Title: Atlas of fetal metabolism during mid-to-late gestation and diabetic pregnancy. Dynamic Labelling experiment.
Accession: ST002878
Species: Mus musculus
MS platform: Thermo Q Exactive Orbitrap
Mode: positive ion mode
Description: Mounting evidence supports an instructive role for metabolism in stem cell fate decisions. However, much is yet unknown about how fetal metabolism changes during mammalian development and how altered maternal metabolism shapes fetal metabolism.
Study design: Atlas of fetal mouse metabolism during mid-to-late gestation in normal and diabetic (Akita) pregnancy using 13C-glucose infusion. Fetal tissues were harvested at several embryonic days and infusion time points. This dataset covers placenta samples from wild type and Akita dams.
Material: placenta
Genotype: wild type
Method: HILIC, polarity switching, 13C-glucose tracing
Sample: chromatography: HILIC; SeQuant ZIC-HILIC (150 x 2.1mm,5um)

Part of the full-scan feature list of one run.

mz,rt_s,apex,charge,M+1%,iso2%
97.0764,652,7.3e3,-,-,-
194.0776,652,6.1e3,-,-,-
235.1691,652,5.9e3,-,-,-
113.1187,652,5.2e3,-,-,-
628.0646,655,9.5e4,1,22,-
357.2486,655,8.8e4,1,17,-
179.1282,655,7.6e4,2,18,-
650.0466,655,4.3e4,-,-,-
404.1738,655,2.1e4,-,-,-
266.9659,655,1.9e4,-,-,-
344.1839,655,1.8e4,-,-,-
155.0788,655,1.4e4,-,-,-
177.0608,655,1.1e4,-,-,-
243.0257,655,9.5e3,-,-,-
368.0399,655,9.4e3,-,-,-
134.0941,655,6.7e3,-,-,-
341.0023,659,3.5e4,-,-,-
163.1075,659,2.5e4,-,-,-
326.0019,659,1.1e4,-,-,-
202.6467,659,1.0e4,-,-,-
127.0390,659,9.9e3,-,-,-
288.9477,659,8.4e3,-,-,-
265.1749,659,7.3e3,-,-,-
280.9344,659,7.3e3,-,-,-
400.9690,659,6.2e3,-,-,-
225.0153,659,4.7e3,-,-,-
168.9894,659,3.8e3,-,-,-
169.1334,659,3.6e3,-,-,-
362.9841,662,5.9e4,-,-,-
384.9660,662,2.2e4,-,-,-
440.9614,662,1.0e4,-,-,-
329.0123,662,8.0e3,-,-,-
247.1644,662,7.8e3,-,-,-
72.0812,665,1.8e4,-,-,-
406.9478,665,1.1e4,-,-,-
529.9831,665,6.0e3,-,-,-
310.9294,665,5.0e3,-,-,-
289.1498,665,4.4e3,-,-,-
115.0697,665,3.7e3,-,-,-
118.0686,665,3.7e3,-,-,-
